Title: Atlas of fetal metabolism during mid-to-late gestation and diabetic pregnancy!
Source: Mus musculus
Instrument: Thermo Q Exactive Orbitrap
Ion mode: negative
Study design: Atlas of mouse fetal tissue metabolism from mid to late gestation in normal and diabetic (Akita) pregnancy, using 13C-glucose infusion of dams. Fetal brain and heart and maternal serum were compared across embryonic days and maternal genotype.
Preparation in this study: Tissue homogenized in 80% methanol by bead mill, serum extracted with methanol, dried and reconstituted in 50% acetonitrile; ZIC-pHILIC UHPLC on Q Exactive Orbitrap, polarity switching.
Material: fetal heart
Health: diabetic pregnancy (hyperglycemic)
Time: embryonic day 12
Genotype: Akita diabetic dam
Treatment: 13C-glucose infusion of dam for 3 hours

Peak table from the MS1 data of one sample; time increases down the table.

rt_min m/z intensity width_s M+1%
24.48 145.982 7.8e3 43 -
24.54 182.896 3.9e4 40 -
24.54 197.957 1.4e4 191 -
24.54 184.893 1.2e4 54 -
24.54 225.076 1.0e4 103 -
24.54 116.906 7.6e3 15 -
24.54 329.158 7.0e3 32 -
24.60 183.028 4.8e4 64 -
24.60 182.947 3.5e4 29 -
24.60 179.988 9.2e3 86 -
24.60 208.097 9.2e3 118 -
24.60 175.075 9.1e3 43 -
24.60 242.220 7.7e3 15 -
24.66 167.052 2.3e4 21 -
24.66 257.239 1.2e4 211 -
24.66 211.108 9.4e3 160 -
24.66 164.983 8.1e3 86 -
24.66 179.070 7.7e3 105 -
24.72 106.040 8.1e4 14 -
24.72 258.920 2.0e4 150 -
24.72 77.013 1.8e4 50 -
24.72 241.180 9.8e3 205 -
24.72 241.144 9.1e3 114 -
24.72 183.003 7.7e3 25 -
24.72 219.210 7.1e3 32 -
24.78 213.014 1.3e4 195 -
24.78 340.202 1.1e4 29 -
24.78 138.055 8.0e3 32 -
24.90 288.121 1.3e4 226 -
24.90 410.041 1.1e4 225 -
24.90 225.123 9.1e3 32 -
24.90 75.014 7.4e3 122 -
24.90 171.121 7.1e3 35 -
24.90 327.179 6.9e3 63 -
24.96 166.075 2.9e4 86 -
25.01 182.930 3.8e4 32 -
25.01 166.065 1.9e4 104 -
25.01 260.928 1.0e4 205 -
25.01 194.118 8.3e3 35 -
25.01 168.102 7.0e3 115 -
25.07 167.052 2.2e4 28 -
25.07 312.144 1.0e4 86 -
25.07 166.109 1.0e4 28 -
25.07 376.038 9.8e3 147 -
25.07 227.164 9.0e3 116 -
25.07 88.047 8.7e3 157 -
25.07 168.029 8.4e3 46 -
25.07 207.113 7.9e3 50 -
25.07 178.071 7.5e3 17 -
25.07 412.985 7.5e3 46 -
25.07 253.144 7.5e3 25 -
25.07 160.910 7.2e3 21 -
25.13 244.118 8.0e3 78 -
25.19 275.092 1.0e4 85 -
25.19 305.215 8.8e3 49 -
25.19 186.076 8.6e3 222 -
25.25 135.065 9.4e3 159 -
25.25 304.166 8.1e3 70 -
25.25 139.075 8.0e3 82 -
25.31 166.082 1.2e4 64 -
25.37 123.044 9.8e3 106 -
25.37 170.094 9.4e3 70 -
25.37 378.044 7.8e3 42 -
25.43 392.031 1.1e4 139 -
25.43 269.139 8.4e3 49 -
25.43 296.259 8.1e3 42 -
25.43 198.076 7.7e3 64 -
25.48 182.930 4.8e4 28 -
25.48 167.052 2.4e4 25 -
25.48 184.926 1.0e4 70 -
25.48 298.129 1.0e4 164 -
25.48 371.071 8.0e3 18 -
25.48 200.092 7.5e3 25 -
25.54 182.991 8.8e4 81 -
25.54 166.046 2.6e4 194 -
25.54 166.065 2.2e4 42 -
25.54 166.025 1.1e4 121 -
25.54 238.121 8.5e3 56 -
25.60 153.091 8.9e3 110 -
25.60 154.049 7.5e3 32 -
25.67 182.898 5.3e4 52 -
25.67 184.893 1.7e4 56 -
25.67 165.996 1.6e4 43 -
25.67 166.068 1.1e4 42 -
25.67 184.977 1.0e4 96 -
25.67 387.184 8.0e3 96 -
25.72 408.168 1.0e4 165 -
25.72 654.236 8.5e3 45 -
25.78 131.011 7.1e3 39 -
25.84 116.906 9.6e3 80 -
25.84 238.094 7.8e3 112 -
25.90 166.075 2.6e4 45 -
25.90 155.081 7.6e3 28 -
25.90 171.121 6.8e3 52 -
25.96 183.029 5.2e4 49 -
25.96 244.170 8.6e3 42 -
25.96 179.055 7.4e3 24 -
26.01 211.097 7.5e3 14 -
26.07 184.951 2.6e4 77 -
26.07 184.097 7.7e3 101 -
26.07 179.988 7.5e3 56 -
26.13 97.028 8.1e3 60 -
26.13 373.980 7.5e3 73 -
26.18 184.976 9.4e3 45 -
26.18 454.174 8.1e3 192 -
26.18 244.985 7.6e3 21 -
26.18 221.117 7.4e3 42 -
26.24 340.202 7.5e3 101 -
26.24 154.049 7.4e3 62 -
26.30 87.019 7.7e3 24 -
26.30 199.144 7.0e3 28 -
26.36 169.134 7.5e3 24 -
26.42 182.987 1.0e5 89 -
26.42 256.085 8.6e3 115 -
26.42 241.144 7.3e3 62 -
26.42 461.159 7.1e3 55 -
26.42 275.092 7.1e3 69 -
26.42 198.076 6.8e3 65 -
26.47 257.239 8.4e3 83 -
26.47 167.996 7.6e3 222 -
26.47 88.047 7.5e3 31 -
26.47 75.000 6.8e3 79 -
26.53 182.937 8.5e4 21 -
26.53 99.019 1.0e4 52 -
26.53 387.184 7.5e3 58 -
26.53 311.113 7.1e3 35 -
26.59 167.052 2.9e4 34 -
26.59 225.123 7.3e3 69 -
26.64 224.012 7.4e3 48 -
26.70 182.997 3.5e4 126 -
26.70 219.139 7.4e3 121 -
26.76 181.060 1.0e4 58 -
26.76 136.039 7.8e3 103 -
26.76 252.134 7.1e3 17 -
26.82 419.185 8.1e3 51 -
26.87 184.985 3.4e4 121 -
26.87 194.118 8.5e3 107 -
26.87 258.113 8.5e3 58 -
26.93 87.019 7.5e3 31 -
27.05 172.141 1.0e4 65 -
27.05 313.014 7.9e3 44 -
27.05 199.144 7.4e3 52 -
27.10 72.992 7.6e3 48 -
27.16 312.992 8.2e3 44 -
27.16 227.164 7.8e3 38 -
27.22 294.178 9.0e3 31 -
27.22 124.003 7.8e3 118 -
27.27 189.075 7.9e3 31 -
27.33 182.899 3.8e4 21 -
27.50 275.092 8.5e3 24 -
27.56 166.075 3.4e4 55 -
27.62 312.914 8.4e3 31 -
27.62 269.139 7.7e3 21 -
